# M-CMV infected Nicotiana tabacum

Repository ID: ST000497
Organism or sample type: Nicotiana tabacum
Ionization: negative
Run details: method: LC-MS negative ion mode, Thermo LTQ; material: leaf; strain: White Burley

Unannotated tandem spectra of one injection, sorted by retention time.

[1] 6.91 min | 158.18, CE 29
mass/charge,Intensity (%)
111.90,1
112.88,2
114.93,1
127.02,1
139.02,3
140.89,1
158.09,100

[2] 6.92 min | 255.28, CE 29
mass/charge,Intensity (%)
110.71,4
134.64,2
155.00,5
160.88,2
197.09,3
210.27,17
211.15,23
213.01,7
227.01,2
227.70,5
231.92,9
233.18,2
234.01,4
237.07,36
238.13,6
239.35,4
240.70,14
241.62,16
242.53,26
246.94,3
251.76,8
255.18,100

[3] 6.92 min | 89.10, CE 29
mass/charge,Intensity (%)
70.92,1
88.78,100

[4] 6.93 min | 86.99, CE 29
mass/charge,Intensity (%)
86.00,13
86.92,100

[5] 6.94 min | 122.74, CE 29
mass/charge,Intensity (%)
59.83,12
77.77,11
92.94,2
103.97,15
104.75,17
122.80,100

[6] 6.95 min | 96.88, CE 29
mass/charge,Intensity (%)
52.70,4
96.64,100

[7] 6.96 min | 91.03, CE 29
mass/charge,Intensity (%)
88.74,2
90.78,100

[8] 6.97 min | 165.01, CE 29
mass/charge,Intensity (%)
60.84,9
73.86,24
74.70,20
84.73,5
86.65,11
92.93,19
99.88,7
100.76,21
101.82,94
102.88,22
103.77,7
104.91,8
105.84,11
114.90,7
116.01,5
117.96,6
118.97,6
120.02,9
120.96,46
132.06,13
132.80,24
134.01,12
135.87,41
136.85,100
146.72,28
148.94,84
149.84,5
164.96,22

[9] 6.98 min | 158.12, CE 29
mass/charge,Intensity (%)
112.07,2
112.98,3
113.94,1
128.90,1
138.97,2
140.03,1
157.99,100

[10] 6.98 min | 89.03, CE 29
mass/charge,Intensity (%)
87.90,10
88.75,100

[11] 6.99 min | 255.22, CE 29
mass/charge,Intensity (%)
88.93,4
122.54,2
133.05,3
137.05,2
168.62,2
185.08,2
186.06,3
193.27,6
209.66,4
210.86,6
220.78,4
223.25,1
227.18,1
228.15,2
231.68,5
233.01,8
233.88,5
235.39,2
236.65,9
237.34,17
239.48,10
240.99,8
241.83,13
242.85,11
245.01,6
246.92,6
248.96,3
255.23,100

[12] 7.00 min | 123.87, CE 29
mass/charge,Intensity (%)
61.62,100
79.47,74
103.95,5
104.95,10
123.96,27

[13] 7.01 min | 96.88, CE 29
mass/charge,Intensity (%)
52.75,3
96.69,100

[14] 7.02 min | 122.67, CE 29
mass/charge,Intensity (%)
59.82,3
77.81,5
95.05,3
102.88,2
103.95,8
104.68,7
122.76,100

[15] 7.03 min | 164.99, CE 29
mass/charge,Intensity (%)
58.75,11
60.74,16
73.77,22
74.80,15
75.93,13
83.64,6
86.73,13
92.89,8
100.20,7
100.91,22
101.84,86
103.00,21
114.86,6
117.86,11
118.77,9
120.02,15
120.89,52
131.67,15
132.79,40
133.88,16
135.96,31
136.85,56
137.73,6
145.86,6
146.99,25
148.94,100
149.94,18
164.94,33

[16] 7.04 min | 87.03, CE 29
mass/charge,Intensity (%)
86.61,100

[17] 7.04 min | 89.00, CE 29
mass/charge,Intensity (%)
88.01,12
88.92,100

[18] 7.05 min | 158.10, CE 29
mass/charge,Intensity (%)
96.93,1
111.74,2
112.78,3
113.81,1
128.91,1
138.95,3
139.98,1
158.08,100

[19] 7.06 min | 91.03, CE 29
mass/charge,Intensity (%)
88.91,1
90.73,100

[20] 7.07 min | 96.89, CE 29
mass/charge,Intensity (%)
52.72,3
96.77,100

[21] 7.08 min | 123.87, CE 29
mass/charge,Intensity (%)
61.77,100
79.58,100
91.76,4
104.86,13
105.86,5
123.81,33

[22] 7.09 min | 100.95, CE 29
mass/charge,Intensity (%)
72.74,1
81.78,1
82.90,1
100.79,100

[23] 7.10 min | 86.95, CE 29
mass/charge,Intensity (%)
85.85,12
86.78,100

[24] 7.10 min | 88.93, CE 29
mass/charge,Intensity (%)
87.85,8
88.77,100

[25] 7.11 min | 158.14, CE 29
mass/charge,Intensity (%)
96.84,1
111.13,1
111.96,1
112.96,2
113.96,1
115.96,1
139.02,2
140.94,1
158.05,100

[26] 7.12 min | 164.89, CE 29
mass/charge,Intensity (%)
60.68,13
73.82,31
74.75,21
75.63,26
83.92,7
88.81,6
92.73,10
99.91,15
100.77,37
101.90,87
102.81,32
114.97,9
117.94,6
118.79,11
119.84,19
120.81,64
121.74,13
132.06,17
133.00,20
135.05,8
136.13,71
136.97,91
145.95,10
146.95,30
148.06,11
148.92,100
149.98,11
164.79,46

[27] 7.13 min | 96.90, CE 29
mass/charge,Intensity (%)
52.77,3
96.84,100

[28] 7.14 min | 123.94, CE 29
mass/charge,Intensity (%)
61.66,100
79.56,73
103.92,8
104.85,19
105.81,6
123.75,27

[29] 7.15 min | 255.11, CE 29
mass/charge,Intensity (%)
88.82,3
96.83,1
128.50,2
139.90,2
141.87,2
148.16,2
161.17,1
181.34,2
184.01,2
191.93,2
192.92,7
198.16,4
210.32,12
211.00,6
215.15,4
220.31,3
228.11,3
234.20,3
235.07,4
237.13,25
238.28,5
240.95,22
241.71,10
242.63,1
244.72,9
255.11,100

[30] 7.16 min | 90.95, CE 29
mass/charge,Intensity (%)
88.73,2
90.81,100

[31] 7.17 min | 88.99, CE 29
mass/charge,Intensity (%)
87.92,9
88.80,100

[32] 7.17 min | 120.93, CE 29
mass/charge,Intensity (%)
60.77,2
91.87,3
92.85,14
102.75,4
120.76,100

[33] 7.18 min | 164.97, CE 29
mass/charge,Intensity (%)
73.11,9
73.72,29
74.81,25
83.72,7
86.77,19
90.82,13
91.69,7
92.83,24
100.80,14
101.86,90
102.93,29
105.81,7
114.52,7
117.86,8
119.00,12
119.89,12
120.80,71
121.87,17
131.88,14
132.76,35
133.94,16
135.67,52
136.87,100
146.02,10
146.98,37
148.88,88
149.84,9
165.09,27

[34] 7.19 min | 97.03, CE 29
mass/charge,Intensity (%)
52.73,3
96.67,100

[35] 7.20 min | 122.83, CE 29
mass/charge,Intensity (%)
59.74,11
77.81,7
78.80,4
103.79,8
104.98,8
105.86,5
108.03,1
122.90,100

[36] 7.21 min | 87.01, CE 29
mass/charge,Intensity (%)
85.79,8
86.74,100

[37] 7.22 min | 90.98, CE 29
mass/charge,Intensity (%)
74.88,1
88.89,1
90.74,100

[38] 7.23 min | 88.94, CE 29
mass/charge,Intensity (%)
87.72,6
88.69,100

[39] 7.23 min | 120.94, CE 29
mass/charge,Intensity (%)
60.77,2
91.78,3
92.83,11
102.72,3
120.83,100

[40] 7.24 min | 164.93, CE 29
mass/charge,Intensity (%)
59.82,6
72.83,6
73.89,30
74.88,22
86.64,13
92.84,17
100.05,9
100.89,25
101.85,88
102.93,30
104.94,5
114.95,5
117.92,15
118.95,14
119.90,12
120.90,67
121.98,16
131.75,12
132.82,40
133.75,13
135.04,15
135.87,32
136.91,100
146.00,11
146.93,22
148.92,92
149.99,10
165.05,50

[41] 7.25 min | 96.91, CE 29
mass/charge,Intensity (%)
52.74,3
96.83,100

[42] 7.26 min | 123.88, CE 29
mass/charge,Intensity (%)
61.78,100
79.55,97
103.87,5
104.95,12
123.84,29

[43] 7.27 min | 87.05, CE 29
mass/charge,Intensity (%)
85.93,8
86.82,100

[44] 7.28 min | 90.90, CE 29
mass/charge,Intensity (%)
88.78,1
90.69,100

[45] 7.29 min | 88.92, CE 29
mass/charge,Intensity (%)
87.63,7
88.68,100

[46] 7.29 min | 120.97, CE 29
mass/charge,Intensity (%)
58.81,1
60.76,2
88.89,1
91.85,2
92.95,12
100.65,2
102.70,5
120.77,100

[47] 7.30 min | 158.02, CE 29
mass/charge,Intensity (%)
96.88,1
111.13,1
112.10,1
112.98,3
114.09,1
114.99,1
129.04,1
138.99,3
158.01,100

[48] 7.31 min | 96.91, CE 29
mass/charge,Intensity (%)
52.59,3
96.65,100

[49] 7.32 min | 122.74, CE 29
mass/charge,Intensity (%)
59.93,4
77.73,5
93.66,5
103.98,14
104.94,8
105.68,4
122.89,100

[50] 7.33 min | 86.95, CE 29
mass/charge,Intensity (%)
85.79,8
86.71,100

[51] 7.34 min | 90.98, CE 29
mass/charge,Intensity (%)
76.00,1
88.92,2
90.77,100
